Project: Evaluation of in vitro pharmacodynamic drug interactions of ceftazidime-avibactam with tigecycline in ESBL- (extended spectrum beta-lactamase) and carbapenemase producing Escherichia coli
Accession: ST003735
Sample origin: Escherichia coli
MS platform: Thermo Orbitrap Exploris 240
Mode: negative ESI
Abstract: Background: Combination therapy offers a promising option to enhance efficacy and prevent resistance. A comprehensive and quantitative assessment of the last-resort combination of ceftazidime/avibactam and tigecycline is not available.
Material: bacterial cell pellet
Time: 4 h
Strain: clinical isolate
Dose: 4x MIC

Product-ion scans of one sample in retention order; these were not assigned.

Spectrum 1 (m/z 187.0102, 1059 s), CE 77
59.014|1.00
159.015|0.62
44.998|0.50
128.046|0.47
57.006|0.42

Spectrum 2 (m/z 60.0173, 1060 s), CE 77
60.017|1.00

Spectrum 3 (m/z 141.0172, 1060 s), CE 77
59.014|1.00
113.071|0.02
105.026|0.01

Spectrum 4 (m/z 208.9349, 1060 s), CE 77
136.117|1.00
68.178|0.90
85.706|0.88
113.578|0.84
51.421|0.79
95.467|0.74
55.691|0.71

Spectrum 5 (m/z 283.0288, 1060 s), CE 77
59.014|1.00
201.026|0.56
221.151|0.31

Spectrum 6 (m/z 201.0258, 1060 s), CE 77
59.014|1.00
201.026|0.08
157.036|0.07

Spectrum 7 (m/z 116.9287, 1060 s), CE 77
116.929|1.00
99.926|0.37
73.030|0.07
84.004|0.02

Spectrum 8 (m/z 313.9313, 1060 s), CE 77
61.988|1.00
50.328|0.10
66.404|0.10
110.522|0.09
57.933|0.09
70.281|0.09
247.019|0.09

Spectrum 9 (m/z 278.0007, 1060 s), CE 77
121.561|1.00
155.371|0.94
62.530|0.92

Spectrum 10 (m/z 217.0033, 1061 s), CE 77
59.014|1.00
174.992|0.27
96.043|0.05
158.833|0.05

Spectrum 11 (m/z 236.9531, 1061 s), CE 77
116.929|1.00
99.926|0.28
194.983|0.15
60.183|0.05
80.266|0.05
83.576|0.05

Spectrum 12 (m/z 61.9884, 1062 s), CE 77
61.988|1.00
45.994|0.06

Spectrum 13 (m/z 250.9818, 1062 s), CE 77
101.503|1.00
108.536|0.99

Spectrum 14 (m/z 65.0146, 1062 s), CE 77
65.015|1.00
48.990|0.02

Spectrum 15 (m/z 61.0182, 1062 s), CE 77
61.018|1.00
60.993|0.01

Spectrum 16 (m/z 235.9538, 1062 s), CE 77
59.014|1.00
162.992|0.95
105.071|0.95
127.989|0.85

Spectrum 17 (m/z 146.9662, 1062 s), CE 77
61.989|1.00
55.594|0.07
90.823|0.06
56.282|0.06
117.480|0.06

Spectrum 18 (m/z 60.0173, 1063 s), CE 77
60.017|1.00

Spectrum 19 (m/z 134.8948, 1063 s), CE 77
134.895|1.00
99.926|0.21
47.957|0.06

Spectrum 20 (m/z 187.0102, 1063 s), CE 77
59.014|1.00
44.998|0.93
159.015|0.73
65.521|0.41
94.311|0.41

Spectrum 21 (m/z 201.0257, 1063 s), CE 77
59.014|1.00
201.025|0.07
157.036|0.05

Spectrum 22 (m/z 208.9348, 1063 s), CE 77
153.551|1.00
183.307|0.84
55.548|0.81
152.598|0.78
54.619|0.73

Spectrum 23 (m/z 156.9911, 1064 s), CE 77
59.014|1.00
148.582|0.12
54.190|0.11
84.215|0.11
52.340|0.11

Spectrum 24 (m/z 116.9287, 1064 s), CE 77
116.929|1.00
99.926|0.31
73.030|0.05

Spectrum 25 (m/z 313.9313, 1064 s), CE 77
61.989|1.00
177.942|0.11
307.778|0.09
73.005|0.09

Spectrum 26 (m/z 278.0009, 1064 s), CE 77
190.015|1.00
102.120|0.95
61.989|0.93
117.022|0.83

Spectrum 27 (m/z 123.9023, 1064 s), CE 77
123.902|1.00
53.737|0.12
100.489|0.11
116.653|0.11
80.695|0.11
119.346|0.11

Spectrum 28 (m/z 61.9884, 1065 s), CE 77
61.988|1.00
45.994|0.06

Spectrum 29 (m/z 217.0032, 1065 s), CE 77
59.014|1.00
174.992|0.26
50.462|0.06
78.687|0.06
65.729|0.05
58.915|0.05
53.444|0.04

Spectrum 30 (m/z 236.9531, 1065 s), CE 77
116.929|1.00
99.926|0.30
194.981|0.07
70.000|0.06
154.893|0.05
88.892|0.05
